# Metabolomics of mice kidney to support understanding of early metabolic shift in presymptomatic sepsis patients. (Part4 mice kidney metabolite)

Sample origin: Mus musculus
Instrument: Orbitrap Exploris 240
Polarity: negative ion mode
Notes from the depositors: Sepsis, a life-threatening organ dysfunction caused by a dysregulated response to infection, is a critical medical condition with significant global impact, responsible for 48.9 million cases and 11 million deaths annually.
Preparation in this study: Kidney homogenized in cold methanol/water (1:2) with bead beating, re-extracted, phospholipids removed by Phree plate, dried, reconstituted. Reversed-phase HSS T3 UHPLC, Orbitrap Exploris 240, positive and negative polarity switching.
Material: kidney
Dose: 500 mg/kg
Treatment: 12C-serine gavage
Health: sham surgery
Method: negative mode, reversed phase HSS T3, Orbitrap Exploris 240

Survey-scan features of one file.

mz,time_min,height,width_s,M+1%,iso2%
332.900,2.09,1.3e5,6,-,-
87.009,2.09,1.3e5,3,-,-
201.038,2.09,1.2e5,4,-,-
375.918,2.09,1.0e5,4,-,-
377.898,2.09,9.4e4,7,19,39
376.926,2.09,8.9e4,5,-,-
390.906,2.09,8.4e4,4,-,-
392.885,2.09,8.3e4,6,17,-
133.014,2.09,8.2e4,6,-,-
189.957,2.09,8.1e4,7,-,-
115.021,2.09,7.5e4,6,-,-
143.952,2.09,7.2e4,7,-,-
267.944,2.09,6.6e4,7,-,-
455.947,2.09,5.7e4,3,-,-
190.950,2.09,5.0e4,4,-,-
271.963,2.09,4.9e4,3,-,-
411.894,2.09,4.6e4,5,-,-
268.978,2.10,3.1e5,5,8,-
183.947,2.10,2.6e5,4,-,-
71.014,2.10,1.5e5,4,-,-
228.936,2.10,7.8e4,4,-,-
240.984,2.10,7.5e4,4,-,-
535.830,2.10,6.5e4,6,46,-
418.901,2.10,5.3e4,4,-,-
306.936,2.10,5.1e4,5,-,-
218.982,2.10,5.0e4,4,-,-
225.957,2.11,2.9e5,4,-,-
99.926,2.11,2.4e5,4,-,-
245.966,2.11,2.4e5,3,-,-
201.957,2.11,1.4e5,3,-,-
174.962,2.11,1.3e5,4,-,-
157.968,2.11,1.0e5,3,-,-
432.917,2.11,6.4e4,4,-,-
171.968,2.11,5.8e4,5,-,-
127.957,2.11,5.8e4,5,-,-
172.947,2.11,5.7e4,8,-,-
346.880,2.12,2.4e5,7,18,-
410.887,2.12,5.8e4,6,-,-
322.871,2.12,4.6e4,6,-,-
178.920,2.14,3.3e5,6,-,-
180.917,2.14,1.0e5,6,-,-
186.923,2.14,9.1e4,3,-,-
188.921,2.14,7.4e4,3,-,-
334.880,2.14,6.7e4,6,-,-
339.838,2.14,5.9e4,7,-,-
261.073,2.14,5.7e4,3,-,-
367.869,2.14,5.1e4,4,-,-
214.897,2.14,4.8e4,6,-,-
262.909,2.15,1.1e5,6,-,-
259.910,2.15,8.3e4,6,-,-
179.928,2.15,7.6e4,10,-,-
256.911,2.15,5.9e4,11,-,-
213.889,2.16,3.3e5,12,-,-
215.886,2.16,2.2e5,12,-,-
223.918,2.16,1.7e5,6,-,-
244.130,2.16,1.6e5,4,10,-
169.899,2.16,8.6e4,12,-,-
260.909,2.16,7.2e4,7,-,-
261.910,2.16,4.8e4,8,-,-
422.895,2.17,6.2e4,4,-,-
379.877,2.17,6.0e4,10,-,-
225.915,2.17,5.3e4,8,-,-
369.848,2.17,4.9e4,4,-,-
537.808,2.17,4.6e4,5,26,-
217.119,2.21,3.4e5,4,10,-
100.934,2.21,1.5e5,5,-,-
341.984,2.21,9.0e4,4,-,-
343.981,2.21,5.1e4,4,-,-
157.968,2.24,2.2e5,3,-,-
173.963,2.24,2.0e5,3,-,-
99.926,2.24,1.2e5,3,-,-
155.952,2.24,8.4e4,3,-,-
119.908,2.24,7.9e4,3,-,-
115.921,2.24,7.6e4,3,-,-
101.934,2.24,7.5e4,3,-,-
134.895,2.24,4.6e4,3,-,-
123.902,2.27,1.6e5,21,-,-
133.907,2.31,1.0e5,9,-,-
102.934,2.31,7.5e4,9,-,-
125.899,2.31,6.3e4,38,-,-
102.949,2.33,2.8e5,31,-,-
348.859,2.33,2.5e5,13,11,-
304.869,2.33,2.3e5,14,-,-
293.975,2.33,2.0e5,4,-,-
248.976,2.33,1.7e5,4,-,-
326.964,2.33,1.3e5,4,-,-
442.017,2.33,1.3e5,3,-,-
510.005,2.33,9.7e4,3,-,-
614.838,2.33,9.4e4,4,27,-
284.934,2.33,9.2e4,4,-,-
290.987,2.33,8.6e4,4,-,-
283.946,2.33,8.5e4,4,-,-
338.971,2.33,7.3e4,4,-,-
158.908,2.33,7.0e4,9,-,-
273.917,2.33,6.6e4,3,-,-
238.948,2.33,6.2e4,4,-,-
213.918,2.33,6.0e4,5,-,-
290.971,2.33,6.0e4,3,-,-
405.899,2.33,6.0e4,4,-,-
229.937,2.33,5.6e4,8,-,-
